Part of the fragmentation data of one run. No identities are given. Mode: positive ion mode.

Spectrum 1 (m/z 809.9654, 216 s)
200.1489;3 / 228.1323;4 / 229.1529;5 / 263.1396;28 / 264.1424;4 /
326.2087;6 / 344.1785;4 / 360.1931;100 / 361.1952;19 / 638.3512;8

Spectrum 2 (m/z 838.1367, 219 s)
86.0971;11 / 229.1564;14 / 245.1138;100 / 342.1831;14 / 344.1778;11 /
583.3207;35 / 584.3264;15 / 653.3618;20 / 827.4365;13 / 828.4315;10

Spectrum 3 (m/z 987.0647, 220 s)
229.1555;7 / 245.1150;100 / 246.1168;11 / 342.1836;8 / 373.1726;9 /
383.2296;11 / 455.2618;9 / 583.3237;26 / 827.4235;38 / 828.4255;14

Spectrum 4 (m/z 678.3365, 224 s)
183.1493;39 / 211.1439;42 / 229.1543;10 / 258.0615;22 / 325.1404;100 /
326.1453;36 / 326.2058;28 / 353.1358;46 / 354.1425;16 / 450.1944;16

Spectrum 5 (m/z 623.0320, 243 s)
393.9711;17 / 413.9774;10 / 415.9740;9 / 455.9873;16 / 475.9933;14 /
477.9881;32 / 540.0060;78 / 541.0076;12 / 558.0165;23 / 623.0326;100

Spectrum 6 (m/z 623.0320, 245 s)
393.9709;16 / 413.9778;12 / 415.9735;10 / 455.9876;16 / 475.9936;18 /
477.9894;27 / 540.0062;79 / 541.0089;10 / 558.0166;26 / 623.0318;100

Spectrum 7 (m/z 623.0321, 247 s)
331.9540;11 / 393.9709;18 / 413.9770;11 / 415.9733;12 / 455.9872;19 /
475.9933;21 / 477.9892;39 / 540.0060;93 / 558.0164;34 / 623.0330;100

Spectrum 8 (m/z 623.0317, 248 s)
393.9711;14 / 413.9761;10 / 415.9714;12 / 455.9868;15 / 475.9936;15 /
477.9897;32 / 540.0067;78 / 541.0107;11 / 558.0163;26 / 623.0327;100

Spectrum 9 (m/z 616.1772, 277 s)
540.0078;4 / 557.1604;32 / 558.1625;20 / 614.1807;11 / 616.1749;100

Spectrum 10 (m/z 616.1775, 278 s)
399.2447;3 / 455.9821;4 / 477.9801;4 / 555.1519;3 / 557.1631;45 /
558.0093;4 / 558.1684;16 / 559.1744;6 / 614.1773;7 / 616.1757;100

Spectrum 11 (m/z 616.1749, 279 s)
310.2759;12 / 398.2436;4 / 413.9760;5 / 498.1637;4 / 540.0082;4 /
557.1639;48 / 558.1685;13 / 559.1662;4 / 614.1723;5 / 616.1760;100

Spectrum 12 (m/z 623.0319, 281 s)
393.9709;17 / 413.9765;11 / 415.9719;9 / 455.9865;15 / 475.9931;18 /
477.9886;32 / 540.0054;80 / 541.0099;11 / 558.0162;26 / 623.0323;100

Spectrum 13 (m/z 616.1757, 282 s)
310.2735;48 / 311.2787;10 / 455.9855;8 / 475.9940;7 / 540.0015;8 /
555.1661;6 / 557.1642;55 / 558.1713;14 / 614.1718;9 / 616.1786;100

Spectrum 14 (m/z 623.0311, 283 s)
393.9710;13 / 413.9781;10 / 415.9728;9 / 455.9882;14 / 475.9937;17 /
477.9901;25 / 540.0060;80 / 541.0046;7 / 558.0167;26 / 623.0323;100

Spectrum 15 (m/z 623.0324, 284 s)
331.9530;10 / 393.9697;20 / 413.9776;12 / 415.9718;12 / 455.9873;16 /
475.9940;20 / 477.9891;35 / 540.0062;88 / 558.0170;28 / 623.0324;100

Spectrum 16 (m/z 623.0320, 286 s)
331.9539;11 / 393.9707;19 / 413.9767;11 / 415.9723;11 / 455.9874;14 /
475.9942;19 / 477.9891;31 / 540.0054;79 / 558.0164;28 / 623.0325;100

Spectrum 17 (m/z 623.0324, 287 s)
393.9704;15 / 413.9769;10 / 415.9727;10 / 455.9878;16 / 475.9950;15 /
477.9906;27 / 540.0058;79 / 541.0090;10 / 558.0160;26 / 623.0319;100

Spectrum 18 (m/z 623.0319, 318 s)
393.9706;22 / 413.9756;10 / 415.9728;11 / 455.9875;17 / 475.9944;21 /
477.9889;34 / 540.0061;89 / 541.0078;12 / 558.0170;28 / 623.0320;100

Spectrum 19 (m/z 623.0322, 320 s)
331.9545;10 / 393.9709;17 / 413.9763;13 / 415.9699;11 / 455.9870;12 /
475.9939;18 / 477.9896;32 / 540.0050;77 / 558.0155;28 / 623.0320;100

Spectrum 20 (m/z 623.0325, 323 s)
393.9704;17 / 413.9781;12 / 415.9721;12 / 455.9865;15 / 475.9927;15 /
477.9901;33 / 540.0063;85 / 541.0067;9 / 558.0157;29 / 623.0320;100

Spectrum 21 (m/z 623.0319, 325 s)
393.9705;17 / 413.9751;10 / 415.9734;13 / 455.9872;13 / 475.9940;17 /
477.9890;35 / 540.0060;77 / 541.0089;8 / 558.0154;31 / 623.0317;100

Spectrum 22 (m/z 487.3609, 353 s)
485.1139;13 / 487.3601;100

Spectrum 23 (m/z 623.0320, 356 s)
393.9705;12 / 413.9763;9 / 415.9708;12 / 455.9868;12 / 475.9929;17 /
477.9893;30 / 540.0062;76 / 541.0076;9 / 558.0164;27 / 623.0323;100

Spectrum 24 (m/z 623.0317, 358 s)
331.9543;9 / 393.9705;20 / 413.9763;13 / 415.9734;13 / 455.9891;14 /
475.9932;17 / 477.9894;32 / 540.0053;79 / 558.0166;28 / 623.0319;100

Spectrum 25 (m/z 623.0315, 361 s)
351.9593;9 / 393.9717;19 / 413.9779;12 / 415.9731;12 / 455.9868;16 /
475.9939;18 / 477.9907;31 / 540.0056;80 / 558.0169;30 / 623.0320;100

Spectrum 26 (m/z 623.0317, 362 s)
393.9704;16 / 413.9774;11 / 415.9719;12 / 455.9875;17 / 475.9930;18 /
477.9885;32 / 540.0065;79 / 541.0096;10 / 558.0165;31 / 623.0325;100

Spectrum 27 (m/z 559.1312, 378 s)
223.0639;9 / 224.0626;5 / 225.0625;7 / 285.0108;6 / 287.0068;6 /
299.0595;5 / 301.0577;6 / 356.0701;6 / 357.0694;8 / 559.1302;100

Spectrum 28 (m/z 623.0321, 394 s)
393.9697;17 / 413.9754;12 / 415.9712;10 / 455.9874;14 / 475.9931;19 /
477.9904;30 / 540.0060;78 / 541.0110;9 / 558.0154;24 / 623.0312;100

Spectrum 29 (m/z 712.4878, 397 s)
120.9665;52 / 164.0087;100 / 549.4880;74 / 550.4908;30 / 571.4702;68 /
572.4742;22 / 575.5056;84 / 669.4467;37 / 670.4494;16 / 712.4865;55

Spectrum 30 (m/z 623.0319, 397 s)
393.9709;16 / 413.9763;10 / 415.9722;10 / 455.9876;13 / 475.9930;14 /
477.9901;28 / 540.0058;71 / 541.0084;11 / 558.0170;28 / 623.0323;100

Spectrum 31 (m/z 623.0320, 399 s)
393.9723;17 / 413.9780;11 / 415.9720;11 / 455.9868;15 / 475.9948;15 /
477.9897;30 / 540.0064;74 / 541.0084;9 / 558.0165;29 / 623.0317;100

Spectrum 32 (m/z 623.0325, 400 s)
393.9711;16 / 413.9771;12 / 415.9731;10 / 455.9870;15 / 475.9937;17 /
477.9895;30 / 540.0062;78 / 541.0088;11 / 558.0150;24 / 623.0319;100

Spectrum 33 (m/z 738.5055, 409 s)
120.9670;40 / 164.0083;100 / 195.0028;53 / 549.4903;45 / 550.4930;21 /
575.5011;45 / 597.4849;48 / 598.4899;25 / 695.4604;38 / 738.5022;53

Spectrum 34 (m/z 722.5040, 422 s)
95.0858;11 / 237.2201;7 / 239.2364;7 / 311.2581;12 / 549.4875;100 /
550.4910;50 / 551.4975;9 / 577.5201;9 / 578.5233;55 / 579.5266;14

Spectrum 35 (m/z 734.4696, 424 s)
164.0092;27 / 413.2072;13 / 549.4871;31 / 575.5100;20 / 590.5203;14 /
591.5345;51 / 592.5294;17 / 597.4827;24 / 695.4587;18 / 734.4697;100

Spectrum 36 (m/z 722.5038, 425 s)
95.0856;6 / 239.2370;6 / 311.2585;7 / 313.2720;6 / 549.4879;100 /
550.4930;42 / 551.4969;6 / 577.5166;9 / 578.5223;49 / 579.5261;11

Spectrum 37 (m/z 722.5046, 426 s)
95.0849;7 / 237.2226;10 / 239.2372;7 / 311.2590;7 / 549.4875;100 /
550.4915;44 / 551.4937;11 / 577.5194;8 / 578.5243;41 / 579.5242;11

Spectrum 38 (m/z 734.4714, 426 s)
120.9675;15 / 164.0087;29 / 413.2063;11 / 549.4919;31 / 575.5026;23 /
590.5181;10 / 591.5397;36 / 592.5363;10 / 597.4813;23 / 734.4704;100

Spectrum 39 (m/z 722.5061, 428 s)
95.0870;6 / 237.2203;6 / 239.2383;9 / 311.2579;6 / 549.4885;100 /
550.4920;45 / 551.4932;8 / 577.5189;6 / 578.5217;46 / 579.5267;12

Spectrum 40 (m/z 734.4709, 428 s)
120.9686;10 / 164.0082;16 / 413.2093;9 / 549.4905;28 / 575.5018;19 /
590.5226;12 / 591.5327;25 / 597.4843;23 / 695.4660;16 / 734.4716;100

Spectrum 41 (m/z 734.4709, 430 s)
120.9665;10 / 164.0099;32 / 478.2312;10 / 549.4886;38 / 575.5050;15 /
591.5353;30 / 592.5405;14 / 597.4910;24 / 695.4628;18 / 734.4694;100

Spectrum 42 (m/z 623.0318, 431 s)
331.9557;10 / 393.9709;18 / 413.9758;12 / 455.9868;17 / 475.9924;22 /
477.9888;34 / 540.0057;93 / 541.0070;10 / 558.0142;30 / 623.0315;100

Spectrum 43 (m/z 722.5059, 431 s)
95.0872;5 / 109.1011;6 / 123.1174;4 / 237.2218;8 / 239.2377;6 /
549.4888;100 / 550.4911;45 / 551.4896;8 / 578.5215;40 / 579.5275;8

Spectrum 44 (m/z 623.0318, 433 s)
393.9700;16 / 413.9781;10 / 415.9731;10 / 455.9885;15 / 475.9937;16 /
477.9886;29 / 540.0059;85 / 541.0087;11 / 558.0158;27 / 623.0318;100

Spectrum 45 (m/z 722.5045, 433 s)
95.0862;6 / 237.2224;8 / 311.2584;7 / 313.2724;5 / 549.4880;100 /
550.4921;41 / 551.4938;10 / 577.5197;8 / 578.5220;29 / 579.5281;8

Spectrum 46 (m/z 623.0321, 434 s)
331.9541;7 / 393.9706;17 / 413.9765;11 / 415.9719;8 / 455.9880;13 /
475.9961;12 / 477.9893;23 / 540.0043;70 / 558.0177;23 / 623.0316;100

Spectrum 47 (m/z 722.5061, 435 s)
95.0854;7 / 109.1024;5 / 237.2223;7 / 311.2583;7 / 549.4888;100 /
550.4929;36 / 551.4925;7 / 577.5183;8 / 578.5231;31 / 579.5297;8

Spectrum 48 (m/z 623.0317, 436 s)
393.9703;17 / 413.9758;14 / 415.9737;10 / 455.9872;16 / 475.9930;19 /
477.9887;30 / 540.0059;76 / 541.0084;9 / 558.0160;26 / 623.0322;100

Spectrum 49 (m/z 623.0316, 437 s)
393.9713;16 / 413.9755;12 / 415.9716;11 / 455.9862;17 / 475.9926;20 /
477.9894;32 / 540.0054;83 / 541.0068;10 / 558.0169;24 / 623.0322;100

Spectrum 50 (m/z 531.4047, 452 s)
73.0300;7 / 77.0069;4 / 85.1021;6 / 105.0007;100 / 106.0027;5 /
106.9988;6 / 123.0129;7 / 169.1975;4 / 177.0214;6 / 345.2114;13

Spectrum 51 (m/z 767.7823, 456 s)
117.0921;7 / 175.1337;6 / 195.0028;59 / 198.9746;27 / 216.9825;6 /
525.8524;6 / 575.5066;13 / 576.5120;6 / 765.4678;100 / 767.7802;29

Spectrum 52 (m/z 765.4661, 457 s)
117.0907;12 / 195.0015;23 / 198.9743;60 / 415.9362;7 / 435.2851;8 /
473.9866;8 / 493.6630;7 / 509.2257;9 / 575.5013;11 / 765.4658;100

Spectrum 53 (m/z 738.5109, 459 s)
120.9660;14 / 164.0084;38 / 195.0032;100 / 549.4875;52 / 550.4899;10 /
575.5031;19 / 598.4859;9 / 695.4625;9 / 735.4731;14 / 738.5058;12

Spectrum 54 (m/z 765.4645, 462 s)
117.0912;10 / 195.0035;34 / 198.9747;66 / 409.2686;14 / 438.2885;8 /
493.3303;9 / 496.3324;12 / 554.3737;11 / 575.5010;10 / 765.4645;100

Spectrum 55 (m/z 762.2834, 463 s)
175.1346;68 / 186.1247;53 / 198.9760;100 / 233.1752;49 / 438.2859;63 /
493.3243;47 / 513.0126;50 / 525.3509;47 / 554.3787;77 / 760.4889;85

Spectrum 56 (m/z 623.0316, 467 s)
331.9514;10 / 393.9706;15 / 415.9712;12 / 455.9872;13 / 475.9949;15 /
477.9887;30 / 540.0063;86 / 541.0089;11 / 558.0163;25 / 623.0317;100

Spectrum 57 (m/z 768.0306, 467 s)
117.0911;11 / 175.1307;7 / 195.0034;68 / 198.9751;37 / 575.5032;10 /
576.5033;7 / 612.4135;10 / 765.4659;100 / 766.4716;54 / 768.0297;46

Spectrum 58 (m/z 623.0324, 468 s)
393.9744;19 / 413.9778;11 / 415.9741;13 / 455.9869;17 / 475.9949;17 /
477.9899;30 / 540.0056;77 / 541.0117;9 / 558.0154;28 / 623.0316;100

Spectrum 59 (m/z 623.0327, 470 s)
393.9719;19 / 413.9777;11 / 415.9731;12 / 455.9866;15 / 475.9934;22 /
477.9884;36 / 540.0052;100 / 541.0063;12 / 558.0170;29 / 623.0339;100

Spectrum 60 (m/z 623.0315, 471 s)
331.9552;12 / 393.9706;16 / 413.9768;13 / 415.9739;13 / 455.9859;17 /
475.9911;19 / 477.9891;38 / 540.0051;81 / 558.0170;36 / 623.0317;100

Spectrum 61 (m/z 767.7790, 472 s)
117.0915;8 / 175.1352;8 / 195.0033;56 / 198.9736;35 / 467.3158;6 /
496.3303;6 / 554.3724;6 / 575.5005;7 / 765.4645;100 / 767.7786;45

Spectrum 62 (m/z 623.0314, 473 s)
393.9710;18 / 413.9763;16 / 415.9709;11 / 455.9882;15 / 475.9951;18 /
477.9871;31 / 540.0049;79 / 541.0107;12 / 558.0153;29 / 623.0319;100

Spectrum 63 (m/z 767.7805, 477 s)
117.0924;6 / 195.0029;37 / 198.9745;31 / 409.2710;5 / 554.3713;5 /
575.5058;6 / 612.4149;6 / 670.4528;6 / 765.4653;100 / 767.7802;37

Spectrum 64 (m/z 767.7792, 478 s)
117.0912;8 / 175.1351;7 / 195.0034;35 / 198.9753;24 / 233.1742;8 /
467.3115;6 / 525.3516;8 / 575.5018;8 / 765.4651;100 / 767.7779;45

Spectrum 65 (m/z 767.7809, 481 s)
117.0929;8 / 195.0026;35 / 198.9744;22 / 215.1462;5 / 496.3331;5 /
554.3725;7 / 575.5036;9 / 641.4355;5 / 765.4641;100 / 767.7795;45

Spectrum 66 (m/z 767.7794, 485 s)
175.1327;8 / 195.0042;28 / 198.9754;28 / 415.9402;7 / 575.5018;8 /
597.4849;7 / 612.4158;9 / 728.9969;7 / 765.4666;100 / 767.7799;48

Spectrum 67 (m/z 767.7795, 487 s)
175.1312;7 / 186.1253;6 / 195.0027;33 / 198.9740;30 / 438.2904;13 /
575.5006;7 / 612.4194;6 / 670.4567;10 / 765.4656;100 / 767.7792;65

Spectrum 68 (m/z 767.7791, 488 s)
117.0907;7 / 195.0031;27 / 198.9748;26 / 409.2671;8 / 435.2883;8 /
467.3062;8 / 575.5052;8 / 612.4113;8 / 765.4659;100 / 767.7790;66

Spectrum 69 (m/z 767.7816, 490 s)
186.1242;7 / 195.0041;42 / 198.9742;33 / 216.9823;8 / 409.2664;7 /
473.9830;7 / 612.4140;7 / 612.9160;7 / 765.4658;100 / 767.7787;64

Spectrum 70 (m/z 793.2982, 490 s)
117.0938;10 / 186.1277;10 / 198.9729;13 / 409.7766;9 / 496.3228;9 /
554.3750;9 / 583.4014;9 / 734.4680;27 / 791.4845;25 / 793.2987;100

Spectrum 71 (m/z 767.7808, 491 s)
186.1235;7 / 195.0031;30 / 198.9743;29 / 409.2677;6 / 438.2879;9 /
467.3092;7 / 473.9829;8 / 496.3291;8 / 765.4650;100 / 767.7781;54

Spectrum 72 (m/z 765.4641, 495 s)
195.0036;17 / 198.9743;58 / 409.2720;11 / 415.9406;9 / 467.3076;8 /
525.3514;9 / 554.3788;9 / 583.8945;8 / 699.4777;7 / 765.4641;100

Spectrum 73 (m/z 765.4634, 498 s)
186.1267;9 / 195.0027;20 / 198.9745;53 / 216.9860;8 / 435.2865;8 /
454.9710;7 / 493.3264;8 / 509.2261;8 / 612.4168;10 / 765.4674;100

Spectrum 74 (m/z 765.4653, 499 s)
195.0029;10 / 198.9748;49 / 216.9862;17 / 409.2708;11 / 409.7724;8 /
473.9839;8 / 493.3286;8 / 493.6655;8 / 525.3542;8 / 765.4664;100

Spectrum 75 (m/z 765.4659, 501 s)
195.0050;12 / 198.9748;57 / 216.9849;7 / 409.2657;8 / 438.2843;7 /
467.3097;8 / 473.9770;7 / 512.6746;7 / 554.3763;8 / 765.4645;100

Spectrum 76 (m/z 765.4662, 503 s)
195.0032;18 / 198.9745;55 / 415.9398;11 / 467.3071;10 / 509.2230;7 /
525.3513;10 / 554.8731;10 / 583.4004;11 / 670.4488;10 / 765.4648;100

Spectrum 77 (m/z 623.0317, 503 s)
393.9710;23 / 413.9813;8 / 415.9687;9 / 455.9847;16 / 475.9939;13 /
477.9914;25 / 540.0073;84 / 541.0092;11 / 558.0153;25 / 623.0313;100

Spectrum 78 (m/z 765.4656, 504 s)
195.0039;10 / 198.9751;50 / 216.9833;8 / 415.9401;6 / 467.3137;10 /
467.8005;6 / 474.3178;8 / 493.3278;7 / 496.3308;7 / 765.4661;100

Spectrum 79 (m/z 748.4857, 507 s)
95.0875;4 / 195.0010;21 / 196.0056;5 / 197.0064;5 / 427.2171;7 /
575.5018;7 / 576.5223;5 / 745.4937;5 / 746.5128;7 / 748.4868;100

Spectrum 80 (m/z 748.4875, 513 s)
150.0541;6 / 167.9780;9 / 194.9995;15 / 415.2205;5 / 427.2214;11 /
478.2333;5 / 480.2437;6 / 745.4818;4 / 746.4973;4 / 748.4854;100

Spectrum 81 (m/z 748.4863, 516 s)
164.0082;4 / 185.9925;9 / 195.0031;13 / 196.0067;7 / 301.2091;9 /
427.2213;8 / 479.2283;4 / 492.2451;7 / 589.5219;4 / 748.4847;100

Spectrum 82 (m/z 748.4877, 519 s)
167.9811;8 / 185.9904;4 / 195.0058;10 / 413.2126;5 / 492.2459;9 /
493.2616;5 / 551.5076;4 / 709.3757;7 / 745.4874;4 / 748.4874;100

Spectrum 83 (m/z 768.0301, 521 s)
195.0030;26 / 198.9748;13 / 409.2657;8 / 525.3593;9 / 583.3939;8 /
612.4177;8 / 641.4296;8 / 765.4650;67 / 766.4683;40 / 768.0297;100

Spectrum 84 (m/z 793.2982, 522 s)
115.0763;6 / 117.0925;10 / 175.1352;9 / 469.3067;7 / 612.4120;10 /
789.8010;6 / 790.0480;7 / 790.3006;7 / 791.4788;16 / 793.2979;100

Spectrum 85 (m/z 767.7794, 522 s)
195.0038;22 / 198.9734;34 / 447.2941;7 / 474.3147;9 / 496.3282;6 /
512.6730;8 / 554.4235;6 / 641.4379;6 / 765.4645;100 / 767.7781;83

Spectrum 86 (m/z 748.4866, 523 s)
167.9811;11 / 185.9912;5 / 195.0036;17 / 301.2227;6 / 480.2509;5 /
492.2528;6 / 709.3812;63 / 710.3837;23 / 711.3829;25 / 748.4844;100

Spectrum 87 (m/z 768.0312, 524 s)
195.0032;39 / 198.9751;39 / 409.2688;8 / 415.9423;8 / 583.3893;7 /
670.4587;6 / 670.9532;7 / 765.4664;97 / 766.4653;64 / 768.0316;100

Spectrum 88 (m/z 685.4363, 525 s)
685.4362;100

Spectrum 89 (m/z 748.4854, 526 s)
167.9809;15 / 195.0020;14 / 492.2419;8 / 551.4910;7 / 705.4407;5 /
709.3832;45 / 710.3859;20 / 711.3805;22 / 745.4899;6 / 748.4886;100

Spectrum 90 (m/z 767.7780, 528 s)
101.0711;10 / 195.0037;29 / 198.9750;22 / 380.2454;9 / 438.2885;13 /
467.3099;10 / 473.9848;7 / 525.3495;8 / 765.4645;100 / 767.7791;88

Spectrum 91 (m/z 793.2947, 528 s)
175.1333;6 / 198.9749;5 / 438.2878;5 / 525.3516;8 / 576.3909;6 /
612.4109;5 / 663.4442;5 / 791.4832;20 / 791.5363;7 / 793.2943;100

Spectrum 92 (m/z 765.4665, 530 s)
101.0731;11 / 195.0035;14 / 198.9741;52 / 435.2841;9 / 438.2950;14 /
467.3102;8 / 493.6611;8 / 525.3456;10 / 641.9297;9 / 765.4639;100

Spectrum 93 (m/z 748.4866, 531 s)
167.9804;9 / 185.9897;7 / 195.0009;7 / 301.2108;4 / 427.2219;7 /
438.2850;5 / 492.2479;12 / 709.3820;14 / 710.3842;6 / 748.4842;100

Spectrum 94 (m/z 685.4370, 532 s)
150.0536;2 / 685.4354;100

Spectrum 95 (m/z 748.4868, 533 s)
167.9802;9 / 185.9862;5 / 195.0040;11 / 415.9411;5 / 427.2234;6 /
492.2427;7 / 512.6766;5 / 705.4416;9 / 709.3907;12 / 748.4874;100

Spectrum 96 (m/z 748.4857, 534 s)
167.9779;9 / 185.9895;7 / 195.0028;13 / 301.2061;3 / 427.2260;8 /
492.2464;6 / 705.4473;4 / 709.3882;9 / 710.4139;4 / 748.4873;100

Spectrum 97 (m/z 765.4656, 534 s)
195.0025;12 / 198.9753;55 / 216.9834;8 / 409.2682;8 / 474.3195;7 /
496.3252;7 / 583.3937;7 / 612.4133;10 / 641.4330;7 / 765.4644;100

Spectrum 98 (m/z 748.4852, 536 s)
167.9806;9 / 185.9932;4 / 195.0030;6 / 301.2122;4 / 415.2165;5 /
427.2166;11 / 492.2420;7 / 709.3820;8 / 746.2648;5 / 748.4855;100

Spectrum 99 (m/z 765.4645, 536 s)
117.0903;8 / 198.9744;63 / 216.9847;9 / 467.3105;7 / 474.6552;7 /
554.3732;8 / 583.3932;8 / 612.4142;13 / 641.4407;6 / 765.4636;100

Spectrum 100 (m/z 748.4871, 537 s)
167.9798;4 / 195.0034;6 / 301.2128;6 / 415.2195;3 / 427.2182;5 /
480.2424;4 / 492.2496;7 / 551.4944;3 / 709.3809;5 / 748.4844;100

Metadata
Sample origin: Escherichia coli
Mass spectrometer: impact HD
Strain: BL21
Extract: methanol-water (4:1)
Genotype: carries pCap05 vector with Akkermansia BGC
Project: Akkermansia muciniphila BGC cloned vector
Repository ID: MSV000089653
